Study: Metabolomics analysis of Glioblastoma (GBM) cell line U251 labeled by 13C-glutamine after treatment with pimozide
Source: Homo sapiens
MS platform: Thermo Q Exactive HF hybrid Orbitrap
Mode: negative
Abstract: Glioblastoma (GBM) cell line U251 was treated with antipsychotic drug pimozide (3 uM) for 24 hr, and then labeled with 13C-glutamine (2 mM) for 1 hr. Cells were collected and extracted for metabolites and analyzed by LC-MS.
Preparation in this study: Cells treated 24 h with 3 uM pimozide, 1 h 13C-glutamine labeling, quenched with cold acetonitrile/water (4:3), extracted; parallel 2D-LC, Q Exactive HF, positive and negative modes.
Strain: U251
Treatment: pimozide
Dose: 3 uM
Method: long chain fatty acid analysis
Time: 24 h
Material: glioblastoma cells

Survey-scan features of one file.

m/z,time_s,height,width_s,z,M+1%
712.296,1082,1.5e5,6,1,30
196.026,1083,2.1e5,4,-,-
389.343,1086,4.7e5,3,1,29
734.537,1086,7.8e4,6,-,-
771.532,1087,1.0e5,14,-,-
313.079,1087,5.3e5,3,1,26
655.161,1087,2.2e5,3,1,59
239.060,1087,1.0e5,3,-,-
762.533,1091,2.8e5,5,1,46
736.494,1092,2.7e5,3,-,-
737.497,1092,1.2e5,3,1,38
482.422,1095,7.7e4,3,1,32
580.216,1096,1.7e5,3,1,25
465.305,1097,3.7e5,8,1,31
552.464,1097,1.1e5,3,1,36
744.566,1099,3.6e5,3,1,48
758.584,1099,2.8e5,3,1,42
640.627,1099,1.3e5,3,1,44
654.642,1099,1.0e5,3,1,42
383.354,1100,1.4e5,4,-,-
415.359,1102,1.5e5,3,1,29
596.491,1103,1.2e5,3,1,40
747.532,1104,8.4e4,4,-,-
446.377,1105,1.0e5,4,1,35
774.532,1107,5.9e5,4,1,47
568.496,1108,7.8e4,3,1,38
554.480,1109,1.2e5,3,1,39
385.333,1110,3.0e5,3,1,25
762.514,1110,8.2e4,6,1,50
425.364,1110,3.5e5,3,1,29
580.341,1111,1.0e5,2,1,38
465.432,1112,2.1e5,3,-,-
433.330,1116,9.7e4,3,1,29
731.695,1116,1.7e5,2,1,54
408.349,1116,1.1e5,3,1,25
762.511,1119,1.5e5,3,1,47
790.564,1121,5.1e5,13,-,-
778.555,1121,1.5e5,14,-,-
792.570,1121,8.3e4,13,-,-
791.567,1122,2.3e5,13,-,-
